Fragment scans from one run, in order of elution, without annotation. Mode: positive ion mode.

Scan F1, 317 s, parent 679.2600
115.0378 = 15; 188.0689 = 41; 205.0956 = 13; 233.0888 = 27; 269.0909 = 10; 297.0906 = 19; 301.1122 = 12; 315.1320 = 76; 316.1326 = 11; 329.1096 = 100;
330.1136 = 16; 425.1302 = 11; 457.1589 = 35; 458.1674 = 11

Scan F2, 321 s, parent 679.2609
115.0360 = 10; 188.0669 = 40; 205.0930 = 14; 233.0906 = 29; 297.0818 = 11; 315.1277 = 57; 316.1266 = 11; 329.1096 = 100; 330.1133 = 16; 425.1310 = 18;
457.1574 = 26; 458.1523 = 12; 511.1953 = 11; 529.2018 = 12

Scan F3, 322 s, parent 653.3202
209.1257 = 13; 301.1528 = 10; 302.1575 = 14; 303.1684 = 9; 315.1674 = 30; 316.1761 = 10; 353.1481 = 10; 371.1634 = 17; 413.1715 = 9; 427.1873 = 26;
443.1784 = 23; 445.1948 = 100; 446.1937 = 19; 530.2453 = 23

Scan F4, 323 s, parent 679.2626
188.0708 = 45; 205.0953 = 20; 233.0915 = 35; 269.0874 = 15; 269.1263 = 16; 297.1189 = 16; 301.1559 = 20; 315.0981 = 32; 315.1319 = 48; 329.1116 = 89;
329.1481 = 100; 330.1151 = 20; 330.1526 = 14; 457.1617 = 22

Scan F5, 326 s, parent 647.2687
190.0840 = 7; 255.1103 = 7; 271.1047 = 5; 283.1069 = 5; 299.1360 = 100; 300.1416 = 21; 301.1148 = 7; 313.1530 = 8; 327.1301 = 10; 331.1277 = 5;
441.1633 = 12; 442.1670 = 6; 443.1824 = 13; 647.2699 = 12

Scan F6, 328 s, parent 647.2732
190.0828 = 6; 205.0940 = 6; 255.1108 = 11; 271.1061 = 5; 283.1035 = 6; 285.1210 = 5; 299.1356 = 100; 300.1370 = 21; 301.1146 = 10; 327.1293 = 10;
413.1699 = 6; 441.1611 = 15; 443.1764 = 12; 647.2672 = 15

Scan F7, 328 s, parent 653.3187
299.1354 = 17; 301.1508 = 68; 302.1557 = 18; 329.1468 = 28; 415.1795 = 18; 427.1857 = 20; 441.1613 = 18; 443.1779 = 90; 444.1813 = 28; 445.1918 = 100;
446.1974 = 19; 530.2452 = 53; 531.2487 = 20; 653.3116 = 16

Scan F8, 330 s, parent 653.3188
209.1284 = 16; 299.1355 = 21; 301.1539 = 63; 302.1604 = 16; 303.1346 = 13; 328.1372 = 13; 329.1490 = 23; 413.1682 = 17; 441.1643 = 17; 443.1808 = 90;
444.1857 = 15; 445.1948 = 100; 446.2002 = 21; 530.2510 = 47

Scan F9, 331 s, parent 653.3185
299.1343 = 43; 301.1169 = 16; 301.1538 = 50; 302.1573 = 22; 327.1320 = 19; 413.1687 = 22; 441.1620 = 78; 442.1617 = 24; 443.1770 = 100; 444.1804 = 39;
445.1903 = 81; 528.2335 = 24; 530.2505 = 33; 651.2976 = 16

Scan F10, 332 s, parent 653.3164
299.1371 = 26; 301.1545 = 58; 302.1556 = 17; 329.1470 = 22; 413.1693 = 11; 415.1826 = 17; 441.1679 = 25; 443.1808 = 100; 444.1841 = 22; 445.1963 = 79;
446.2013 = 21; 528.2346 = 17; 530.2492 = 25; 653.3160 = 20

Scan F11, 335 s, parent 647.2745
190.0852 = 8; 205.0963 = 6; 255.1119 = 9; 285.1230 = 4; 286.1298 = 6; 299.1382 = 100; 300.1413 = 19; 301.1179 = 10; 327.1330 = 10; 329.1483 = 5;
413.1694 = 4; 441.1653 = 12; 443.1804 = 12; 647.2719 = 29

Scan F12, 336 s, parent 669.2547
277.1312 = 16; 305.1242 = 11; 321.1165 = 29; 322.1207 = 15; 343.1244 = 15; 349.1134 = 16; 371.1186 = 17; 419.1533 = 47; 420.1553 = 15; 463.1419 = 28;
464.1479 = 97; 465.1599 = 100; 466.1615 = 26; 622.0144 = 10

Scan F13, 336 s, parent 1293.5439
299.1367 = 20; 300.1391 = 5; 329.1456 = 2; 416.2143 = 3; 441.1621 = 4; 442.1689 = 2; 443.1752 = 8; 645.2915 = 3; 646.2996 = 2; 647.2686 = 100;
648.2719 = 37; 649.2770 = 8

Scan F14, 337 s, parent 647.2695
190.0848 = 7; 205.0958 = 5; 255.1124 = 10; 286.1304 = 6; 299.1378 = 100; 300.1415 = 20; 301.1180 = 9; 313.1529 = 5; 327.1328 = 11; 329.1489 = 5;
413.1689 = 4; 441.1648 = 12; 443.1793 = 12; 647.2698 = 24

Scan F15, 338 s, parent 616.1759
255.1193 = 8; 285.1234 = 6; 299.1319 = 8; 313.1552 = 50; 314.1617 = 11; 315.1649 = 6; 420.1607 = 8; 462.1656 = 8; 478.1935 = 10; 480.1953 = 8;
557.1691 = 46; 558.1555 = 13; 614.1918 = 10; 616.1793 = 100

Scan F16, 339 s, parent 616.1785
239.1146 = 4; 241.1318 = 5; 285.1214 = 5; 299.1361 = 6; 301.1154 = 5; 303.1364 = 6; 313.1538 = 100; 314.1589 = 25; 315.1580 = 8; 462.1645 = 4;
557.1648 = 50; 558.1623 = 13; 614.1818 = 6; 616.1782 = 61

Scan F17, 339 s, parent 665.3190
255.1125 = 14; 299.1387 = 68; 300.1399 = 11; 302.1589 = 20; 303.1714 = 12; 313.1529 = 27; 315.1435 = 11; 315.1720 = 27; 345.1755 = 12; 385.1775 = 22;
457.1962 = 42; 459.2122 = 100; 460.2173 = 24; 622.0348 = 12

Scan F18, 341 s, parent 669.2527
209.1278 = 9; 302.1546 = 12; 303.1684 = 27; 315.1720 = 21; 335.1382 = 9; 357.1042 = 9; 385.1749 = 14; 427.1824 = 17; 428.1867 = 10; 459.2130 = 100;
460.2162 = 32; 461.2221 = 10; 464.1575 = 13; 465.1623 = 26

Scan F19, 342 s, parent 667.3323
209.1258 = 12; 283.1017 = 6; 302.1621 = 15; 303.1693 = 9; 315.1680 = 26; 316.1657 = 6; 329.1495 = 6; 345.1792 = 8; 385.1701 = 15; 386.1802 = 7;
427.1839 = 18; 457.1936 = 7; 459.2108 = 100; 460.2158 = 17

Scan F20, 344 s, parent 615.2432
241.1335 = 11; 253.1322 = 12; 255.1131 = 21; 271.1073 = 12; 285.1197 = 16; 297.1234 = 10; 299.1394 = 100; 300.1448 = 14; 301.1183 = 15; 301.1461 = 10;
313.1218 = 9; 313.1545 = 27; 557.1642 = 18; 615.2443 = 26

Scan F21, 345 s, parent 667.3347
302.1544 = 19; 313.1544 = 11; 314.1601 = 13; 315.1329 = 10; 315.1681 = 60; 345.1741 = 13; 385.1757 = 15; 427.1854 = 20; 437.1901 = 17; 438.2048 = 12;
441.2036 = 11; 457.2092 = 14; 459.2144 = 100; 460.2151 = 39

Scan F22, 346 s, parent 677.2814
188.0670 = 4; 205.0958 = 3; 255.1087 = 6; 271.1375 = 3; 299.1369 = 13; 313.1526 = 100; 314.1556 = 15; 315.0962 = 5; 315.1332 = 7; 329.1122 = 6;
329.1317 = 5; 455.1716 = 3; 522.2459 = 3; 616.1799 = 3

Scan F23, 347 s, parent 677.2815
188.0696 = 8; 229.0943 = 3; 233.0874 = 4; 255.1086 = 6; 271.1430 = 4; 283.1094 = 4; 299.1382 = 28; 300.1403 = 5; 313.1531 = 100; 314.1583 = 27;
315.0944 = 5; 315.1367 = 5; 329.1063 = 8; 329.1506 = 5

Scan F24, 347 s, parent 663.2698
205.0971 = 17; 231.1134 = 15; 255.1113 = 31; 283.1071 = 20; 299.1392 = 100; 300.1411 = 35; 301.1193 = 19; 313.1523 = 67; 314.1518 = 14; 315.0926 = 28;
327.1336 = 15; 329.1468 = 24; 455.1809 = 17; 661.2835 = 15

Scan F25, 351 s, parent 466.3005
124.9980 = 9; 126.0198 = 14; 135.1129 = 10; 149.1289 = 6; 177.1243 = 7; 178.1374 = 8; 184.0739 = 100; 191.1418 = 6; 203.1795 = 8; 208.0675 = 7;
241.1994 = 7; 313.1564 = 7; 323.2714 = 9; 341.2842 = 10

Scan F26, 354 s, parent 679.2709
188.0698 = 31; 205.0961 = 12; 233.0898 = 27; 269.1279 = 17; 291.0951 = 13; 297.1186 = 10; 301.1525 = 26; 313.1524 = 50; 314.1543 = 11; 315.0957 = 42;
329.1485 = 100; 330.1523 = 15; 455.1746 = 12; 543.2237 = 14

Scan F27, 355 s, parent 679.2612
188.0700 = 26; 205.0974 = 14; 215.0781 = 11; 233.0916 = 35; 269.1260 = 21; 291.0977 = 10; 301.1526 = 34; 313.1539 = 37; 315.0966 = 59; 316.1013 = 9;
329.1483 = 100; 330.1530 = 22; 333.1054 = 16; 543.2204 = 17

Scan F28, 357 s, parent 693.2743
115.0368 = 9; 188.0695 = 19; 205.0983 = 9; 233.0882 = 12; 269.0882 = 8; 269.1302 = 12; 297.0887 = 9; 297.1201 = 16; 301.1532 = 14; 302.1551 = 7;
329.1161 = 62; 329.1486 = 100; 330.1164 = 12; 330.1514 = 20

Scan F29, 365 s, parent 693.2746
115.0400 = 9; 188.0686 = 13; 205.0961 = 11; 233.0912 = 10; 269.1269 = 13; 297.1212 = 12; 301.1533 = 25; 313.1178 = 8; 329.1125 = 69; 329.1475 = 100;
330.1130 = 12; 330.1530 = 24; 453.1606 = 8; 471.1756 = 37

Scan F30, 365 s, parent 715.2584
184.0724 = 11; 213.0990 = 9; 254.0640 = 12; 309.1275 = 8; 325.1094 = 8; 327.1289 = 13; 351.1318 = 11; 353.1133 = 15; 354.1141 = 7; 493.1585 = 11;
511.1661 = 35; 512.1697 = 12; 523.1838 = 7; 715.2559 = 100

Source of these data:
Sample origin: Homo sapiens
MS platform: maXis
Study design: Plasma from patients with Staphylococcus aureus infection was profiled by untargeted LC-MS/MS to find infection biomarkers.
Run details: material: plasma
Project: S aureus infection biomarkers
Tags: GNPS, Metabolomics, plasma, human
